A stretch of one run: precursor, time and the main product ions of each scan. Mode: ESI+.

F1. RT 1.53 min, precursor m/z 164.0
idx|Product m/z|Abund %
1|157.0|21
2|143.0|46
3|138.9|32
4|138.3|30
5|136.9|38
6|135.0|30
7|134.9|54
8|134.0|43
9|126.0|30
10|125.5|20
11|125.0|100
12|116.9|30
13|116.0|45
14|115.9|34
15|109.0|36
16|107.0|33
17|106.0|11
18|104.6|19
19|98.0|38

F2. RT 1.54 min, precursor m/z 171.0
idx|Product m/z|Abund %
1|171.0|30
2|152.9|27
3|146.0|32
4|143.0|30
5|134.9|63
6|134.7|15
7|134.1|8
8|134.0|27
9|116.9|100
10|107.0|27
11|107.0|33
12|89.0|26
13|72.2|39

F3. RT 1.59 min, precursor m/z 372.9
idx|Product m/z|Abund %
1|372.9|55
2|358.9|21
3|356.9|21
4|355.9|38
5|354.9|55
6|351.4|35
7|348.9|25
8|346.9|38
9|338.9|28
10|336.9|39
11|336.0|24
12|334.9|38
13|329.9|35
14|326.9|33
15|321.9|36
16|321.9|33
17|318.9|100
18|310.9|29
19|307.9|24
20|302.3|48
21|299.9|44
22|284.8|49
23|283.9|37
24|282.8|40
25|279.9|47
26|278.6|34
27|277.4|25
28|270.9|30
29|266.9|28
30|264.2|56
31|258.4|33
32|245.9|37
33|244.9|41
34|200.7|27
35|158.1|37
36|59.4|41

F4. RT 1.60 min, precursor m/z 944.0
idx|Product m/z|Abund %
1|944.3|14
2|944.0|100
3|944.0|98
4|941.5|10
5|940.9|24
6|931.2|11
7|900.7|32
8|852.6|14
9|779.1|44
10|747.7|83
11|713.9|16
12|696.0|54
13|690.8|40
14|656.8|30
15|582.8|31
16|549.7|30
17|451.5|32
18|396.5|40
19|178.0|18
20|143.2|5
21|120.3|16
22|91.0|38

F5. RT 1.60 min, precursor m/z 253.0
idx|Product m/z|Abund %
1|252.9|37
2|236.9|29
3|235.9|19
4|234.9|100
5|224.9|19
6|217.9|19
7|216.9|50
8|214.4|23
9|208.9|29
10|205.9|22
11|200.9|23
12|199.9|21
13|198.9|76
14|190.9|22
15|187.9|21
16|185.9|26
17|183.0|24
18|180.9|22
19|179.1|18
20|167.1|22
21|165.9|18
22|151.1|25
23|139.0|19
24|138.9|18
25|106.6|21
26|95.1|18
27|86.4|18
28|79.1|20
29|75.6|18
30|73.6|19
31|64.7|21
32|61.7|18
33|61.6|25
34|56.9|18
35|48.9|18
36|47.3|25

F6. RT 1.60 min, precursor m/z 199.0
idx|Product m/z|Abund %
1|183.1|13
2|183.0|17
3|181.1|21
4|179.0|18
5|179.0|23
6|178.0|15
7|177.0|48
8|176.0|15
9|175.9|14
10|175.0|100
11|174.7|12
12|170.1|17
13|162.9|18
14|161.6|22
15|160.0|26
16|159.0|25
17|157.0|22
18|157.0|18
19|153.0|19
20|151.2|13
21|142.0|22
22|141.0|38
23|140.0|28
24|139.0|35
25|139.0|36
26|137.9|18
27|134.9|21
28|131.9|16
29|123.5|20
30|122.9|56
31|121.0|20
32|120.9|16
33|119.0|20
34|116.9|29
35|110.0|25
36|63.2|21

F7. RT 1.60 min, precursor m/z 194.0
idx|Product m/z|Abund %
1|177.0|73
2|175.0|43
3|156.0|51
4|153.0|43
5|153.0|56
6|146.3|23
7|141.0|31
8|134.9|51
9|132.3|5
10|129.9|11
11|117.9|38
12|116.9|100
13|116.0|51
14|97.0|38
15|70.9|45
16|68.6|34

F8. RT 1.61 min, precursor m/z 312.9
idx|Product m/z|Abund %
1|312.9|19
2|307.4|26
3|296.9|16
4|295.0|18
5|294.9|100
6|291.9|20
7|290.9|17
8|286.9|24
9|278.9|17
10|277.9|28
11|276.9|38
12|272.9|17
13|270.9|13
14|269.9|17
15|268.9|16
16|263.9|17
17|263.9|26
18|260.9|17
19|258.9|19
20|258.9|30
21|255.9|14
22|237.9|16
23|237.9|20
24|231.4|22
25|227.9|26
26|215.4|21
27|209.9|25
28|202.9|12
29|188.0|14
30|183.1|17
31|175.9|14
32|149.9|18
33|134.9|13
34|107.6|16
35|86.6|13
36|66.1|13

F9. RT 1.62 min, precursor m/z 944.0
idx|Product m/z|Abund %
1|944.3|18
2|944.1|24
3|944.0|100
4|879.2|26
5|854.6|20
6|795.1|7
7|791.0|26
8|786.1|34
9|774.9|9
10|756.7|12
11|742.9|20
12|718.6|12
13|434.0|21
14|414.8|3
15|383.5|16

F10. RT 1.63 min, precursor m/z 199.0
idx|Product m/z|Abund %
1|196.9|23
2|196.0|21
3|193.0|26
4|177.0|27
5|175.0|46
6|159.0|39
7|158.0|20
8|157.0|100
9|154.9|23
10|153.0|19
11|153.0|31
12|150.9|20
13|146.6|21
14|143.0|21
15|141.0|19
16|140.0|22
17|139.1|24
18|139.0|64
19|138.0|21
20|134.9|25
21|132.3|24
22|130.0|21
23|124.9|17
24|122.9|51
25|121.9|20
26|121.0|30
27|117.0|22
28|116.9|41
29|107.5|21
30|105.1|28
31|98.0|17
32|93.3|20
33|84.0|21
34|63.1|29
35|62.8|17
36|57.6|18

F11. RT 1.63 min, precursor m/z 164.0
idx|Product m/z|Abund %
1|157.0|31
2|152.9|45
3|148.9|47
4|144.6|47
5|144.0|26
6|144.0|38
7|143.0|100
8|137.0|29
9|134.9|44
10|134.5|66
11|134.0|70
12|128.9|28
13|127.9|51
14|125.2|19
15|125.0|62
16|119.9|14
17|119.7|55
18|118.0|20
19|116.9|36
20|116.0|48
21|107.0|48
22|103.1|51
23|100.0|49
24|99.0|37
25|98.0|40
26|97.9|56
27|97.0|47
28|88.9|57

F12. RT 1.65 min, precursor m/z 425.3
idx|Product m/z|Abund %
1|425.3|31
2|386.8|32
3|383.3|25
4|381.3|69
5|374.9|31
6|349.4|44
7|342.8|29
8|341.3|28
9|327.9|27
10|324.2|31
11|323.2|30
12|322.2|41
13|317.1|26
14|314.9|32
15|268.0|32
16|260.9|34
17|252.9|37
18|214.1|24
19|201.0|32
20|197.2|39
21|196.2|29
22|191.1|29
23|178.2|30
24|171.1|28
25|168.1|25
26|145.0|32
27|143.0|41
28|128.0|30
29|127.0|100
30|122.1|30
31|116.1|34
32|111.1|35
33|107.1|35
34|79.8|34
35|59.1|25
36|48.8|25

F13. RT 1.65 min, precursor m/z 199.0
idx|Product m/z|Abund %
1|195.0|32
2|179.4|22
3|177.0|59
4|176.0|21
5|175.9|26
6|175.0|29
7|171.0|32
8|169.0|26
9|165.9|51
10|158.0|26
11|157.0|100
12|149.0|36
13|148.9|27
14|148.0|24
15|143.0|40
16|141.0|40
17|141.0|29
18|140.0|26
19|140.0|27
20|138.9|57
21|135.5|23
22|127.7|29
23|122.9|23
24|121.0|51
25|117.1|28
26|116.9|29
27|108.2|28
28|102.1|25
29|98.5|28
30|93.2|43
31|88.5|26
32|78.1|29
33|76.6|21
34|70.5|27
35|53.1|26
36|48.1|30

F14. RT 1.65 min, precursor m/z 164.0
idx|Product m/z|Abund %
1|164.0|35
2|160.0|38
3|152.9|16
4|146.0|45
5|145.0|53
6|143.0|46
7|137.4|60
8|136.0|41
9|135.9|34
10|134.9|68
11|134.1|15
12|134.0|77
13|131.0|15
14|125.0|100
15|118.7|19
16|118.2|19
17|117.9|34
18|116.9|33
19|107.0|72
20|99.0|34
21|99.0|50
22|98.0|44

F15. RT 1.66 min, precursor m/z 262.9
idx|Product m/z|Abund %
1|262.9|22
2|256.9|38
3|256.9|23
4|245.9|40
5|244.9|36
6|241.5|24
7|241.4|38
8|240.4|49
9|238.9|52
10|236.9|29
11|235.9|41
12|235.0|100
13|234.9|45
14|230.9|32
15|226.9|27
16|225.0|25
17|219.9|33
18|219.0|36
19|215.0|31
20|205.9|30
21|204.9|31
22|200.9|32
23|199.6|25
24|198.9|23
25|180.9|24
26|179.9|48
27|178.9|32
28|177.0|23
29|175.0|37
30|171.0|30
31|168.9|23
32|168.2|43
33|163.0|45
34|163.0|30
35|127.5|39
36|72.8|43

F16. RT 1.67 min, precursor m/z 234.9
idx|Product m/z|Abund %
1|234.9|100
2|234.8|42
3|232.0|26
4|216.9|37
5|208.9|33
6|200.9|32
7|199.9|25
8|198.9|93
9|197.9|30
10|194.9|33
11|186.9|52
12|182.9|40
13|181.9|31
14|180.9|46
15|178.9|44
16|177.9|33
17|175.0|43
18|172.9|26
19|172.7|28
20|170.9|28
21|168.9|28
22|166.9|30
23|160.9|43
24|159.5|30
25|157.0|44
26|153.0|27
27|151.0|27
28|144.0|38
29|139.3|35
30|139.3|25
31|139.0|28
32|134.9|26
33|132.9|39
34|121.0|30
35|102.3|30
36|75.1|26

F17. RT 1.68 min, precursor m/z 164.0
idx|Product m/z|Abund %
1|164.0|89
2|158.0|32
3|153.5|37
4|153.0|39
5|146.0|47
6|138.9|11
7|136.9|42
8|134.9|65
9|134.0|44
10|129.2|31
11|127.3|18
12|126.0|45
13|125.5|41
14|125.0|100
15|119.4|37
16|118.9|28
17|116.9|36
18|116.5|39
19|116.0|39
20|114.0|42
21|108.1|48
22|107.5|27
23|107.0|36
24|98.5|38
25|98.0|45
26|98.0|33
27|60.3|9

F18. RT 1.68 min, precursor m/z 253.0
idx|Product m/z|Abund %
1|253.0|46
2|252.9|43
3|236.9|16
4|235.0|100
5|219.9|21
6|218.9|23
7|218.9|18
8|217.9|50
9|216.9|79
10|208.9|17
11|208.9|28
12|203.9|15
13|203.9|15
14|202.0|27
15|201.5|17
16|199.9|18
17|199.9|19
18|198.9|88
19|194.9|20
20|188.9|15
21|187.9|16
22|185.9|15
23|185.1|18
24|183.9|20
25|180.9|67
26|171.0|24
27|161.3|24
28|156.0|18
29|143.0|17
30|136.9|22
31|132.0|19
32|119.0|19
33|90.3|21
34|68.2|18
35|67.9|16
36|46.0|21

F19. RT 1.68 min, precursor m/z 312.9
idx|Product m/z|Abund %
1|313.2|12
2|312.9|12
3|299.0|11
4|296.9|17
5|295.9|14
6|295.1|8
7|294.9|41
8|292.9|5
9|290.9|17
10|278.9|19
11|277.9|12
12|277.3|14
13|276.9|100
14|273.0|4
15|271.6|5
16|269.9|17
17|268.9|19
18|267.5|16
19|263.9|19
20|259.9|15
21|258.9|61
22|256.0|10
23|250.9|16
24|245.9|16
25|232.9|14
26|232.4|18
27|229.9|14
28|219.1|14
29|210.9|12
30|209.9|13
31|180.4|13
32|162.6|20
33|107.0|22
34|104.5|10
35|83.6|11

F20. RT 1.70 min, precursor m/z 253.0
idx|Product m/z|Abund %
1|253.0|19
2|250.0|17
3|239.9|14
4|239.4|18
5|236.9|13
6|236.0|14
7|234.9|100
8|221.9|13
9|217.9|14
10|216.9|91
11|213.9|13
12|208.9|13
13|199.9|17
14|199.0|13
15|198.9|42
16|195.4|15
17|195.1|12
18|193.6|12
19|189.0|12
20|185.9|18
21|184.9|17
22|182.9|13
23|181.4|17
24|180.9|19
25|177.4|12
26|168.9|12
27|167.9|12
28|158.1|13
29|157.5|15
30|146.1|14
31|132.3|13
32|124.8|17
33|123.4|12
34|120.3|12
35|89.6|13
36|73.0|14

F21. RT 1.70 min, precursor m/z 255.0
idx|Product m/z|Abund %
1|252.9|42
2|248.9|16
3|239.9|16
4|238.9|17
5|236.9|35
6|235.9|23
7|235.0|100
8|224.4|18
9|221.9|14
10|218.9|11
11|217.9|16
12|216.9|57
13|211.1|11
14|208.9|14
15|207.9|12
16|199.9|15
17|199.0|12
18|198.9|74
19|194.4|15
20|185.9|14
21|185.7|14
22|182.9|13
23|180.9|31
24|165.9|12
25|160.9|11
26|152.9|14
27|141.1|16
28|133.6|12
29|132.9|11
30|130.1|11
31|121.0|13
32|79.6|11
33|79.0|11
34|60.0|17
35|48.9|15
36|48.9|17

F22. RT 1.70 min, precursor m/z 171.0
idx|Product m/z|Abund %
1|171.0|25
2|170.9|17
3|169.1|9
4|164.2|10
5|157.8|26
6|153.0|18
7|153.0|19
8|143.0|12
9|143.0|33
10|134.9|100
11|134.0|54
12|116.9|50
13|107.0|28
14|89.0|27
15|64.3|25
16|57.1|15
17|57.1|21
18|51.0|41

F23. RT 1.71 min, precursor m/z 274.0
idx|Product m/z|Abund %
1|261.4|35
2|253.0|26
3|250.9|38
4|242.9|39
5|237.9|26
6|237.0|26
7|236.0|28
8|235.0|71
9|233.6|30
10|232.9|28
11|223.4|37
12|222.9|33
13|221.0|42
14|218.9|38
15|216.9|52
16|213.4|43
17|212.9|31
18|211.4|35
19|208.9|84
20|198.9|100
21|194.9|40
22|186.9|34
23|186.8|23
24|180.9|26
25|180.9|27
26|179.0|39
27|175.0|23
28|173.0|34
29|167.0|27
30|158.9|38
31|153.0|44
32|134.9|85
33|116.9|38
34|77.6|31
35|54.0|26
36|48.5|34

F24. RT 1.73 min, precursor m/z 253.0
idx|Product m/z|Abund %
1|237.0|39
2|236.1|14
3|236.0|25
4|234.9|100
5|232.9|19
6|222.9|17
7|221.4|16
8|217.9|15
9|216.9|38
10|209.2|17
11|208.9|28
12|206.9|16
13|200.9|22
14|200.0|17
15|198.9|100
16|194.9|15
17|193.9|17
18|193.5|16
19|191.5|16
20|185.9|16
21|183.9|18
22|183.9|35
23|180.9|17
24|176.9|14
25|156.5|14
26|147.1|15
27|146.5|16
28|135.2|16
29|133.0|13
30|121.0|13
31|115.3|20
32|104.8|18
33|85.7|16
34|57.1|20
35|53.7|24
36|46.5|14

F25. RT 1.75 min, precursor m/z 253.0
idx|Product m/z|Abund %
1|242.9|21
2|238.9|24
3|236.9|39
4|234.9|100
5|234.0|15
6|231.4|15
7|230.9|15
8|221.9|17
9|216.9|53
10|216.9|62
11|211.8|22
12|209.9|20
13|208.9|17
14|200.9|16
15|199.0|16
16|198.9|98
17|196.2|15
18|195.9|15
19|180.9|18
20|178.9|19
21|175.1|15
22|168.9|15
23|167.4|22
24|164.0|18
25|161.6|15
26|156.7|21
27|155.9|21
28|151.9|17
29|149.5|17
30|146.7|19
31|140.0|14
32|132.9|18
33|114.6|15
34|103.0|21
35|70.8|19
36|48.3|26

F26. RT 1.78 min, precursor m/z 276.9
idx|Product m/z|Abund %
1|268.9|62
2|267.0|34
3|262.9|47
4|260.0|36
5|253.0|46
6|252.9|44
7|238.9|33
8|235.9|50
9|235.0|61
10|230.9|37
11|230.8|61
12|216.9|98
13|216.9|34
14|216.1|45
15|212.9|40
16|208.9|39
17|203.9|58
18|200.2|34
19|198.9|100
20|195.9|37
21|194.9|44
22|193.9|50
23|191.9|44
24|180.9|32
25|171.0|44
26|168.9|39
27|162.9|62
28|154.0|44
29|152.9|43
30|147.0|41
31|141.6|29
32|134.0|33
33|118.9|49
34|117.9|39
35|116.9|64
36|56.4|41

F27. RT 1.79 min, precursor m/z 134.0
idx|Product m/z|Abund %
1|125.0|100
2|123.4|11
3|116.9|72
4|107.1|89
5|83.4|28

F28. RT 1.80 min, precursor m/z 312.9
idx|Product m/z|Abund %
1|312.9|36
2|300.9|41
3|299.9|32
4|296.9|25
5|295.9|34
6|295.9|26
7|295.0|42
8|294.9|58
9|290.9|39
10|287.9|34
11|286.9|33
12|284.9|31
13|278.9|46
14|277.9|34
15|276.9|100
16|272.9|41
17|270.9|49
18|261.9|35
19|260.9|37
20|259.9|68
21|258.9|54
22|247.9|33
23|246.9|30
24|246.9|36
25|246.5|31
26|227.9|27
27|224.9|28
28|214.9|26
29|211.9|31
30|206.9|37
31|200.9|37
32|180.9|33
33|78.5|24
34|65.1|24
35|58.3|25
36|51.1|28

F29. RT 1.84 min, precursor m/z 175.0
idx|Product m/z|Abund %
1|175.0|15
2|175.0|53
3|171.0|20
4|169.0|28
5|166.0|15
6|164.0|37
7|159.0|31
8|158.0|28
9|157.0|100
10|153.0|24
11|150.4|15
12|140.9|36
13|140.0|40
14|140.0|19
15|139.0|29
16|138.4|20
17|138.4|10
18|138.3|14
19|135.3|8
20|134.9|25
21|129.4|22
22|125.2|22
23|125.0|36
24|123.3|13
25|122.0|26
26|120.9|20
27|120.9|34
28|117.0|42
29|116.9|38
30|112.7|20
31|110.8|28
32|108.0|31
33|106.5|35
34|101.0|29
35|49.1|35
36|46.5|28

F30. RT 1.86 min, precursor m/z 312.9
idx|Product m/z|Abund %
1|313.0|39
2|312.9|61
3|299.9|36
4|298.9|24
5|296.9|28
6|296.9|25
7|295.9|27
8|295.9|32
9|294.9|81
10|288.9|30
11|286.9|27
12|279.0|25
13|278.9|34
14|277.9|25
15|276.9|37
16|276.9|100
17|269.9|34
18|268.9|28
19|261.9|35
20|260.9|58
21|259.1|27
22|258.9|76
23|253.9|38
24|250.9|40
25|245.0|35
26|240.9|37
27|229.4|32
28|225.4|43
29|222.9|28
30|207.9|24
31|207.4|32
32|179.4|44
33|166.1|24
34|101.9|32
35|96.7|26
36|54.3|24

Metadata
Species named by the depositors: Actinomyces
Acquired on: maXis
Study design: Fractions of extracts from 39 marine-derived actinomycete bacterial strains were analysed by LC-MS for natural product discovery. Solvent blanks are interspersed between samples. No experimental comparison is designed.
Dataset: ICBG Stuffs Upload
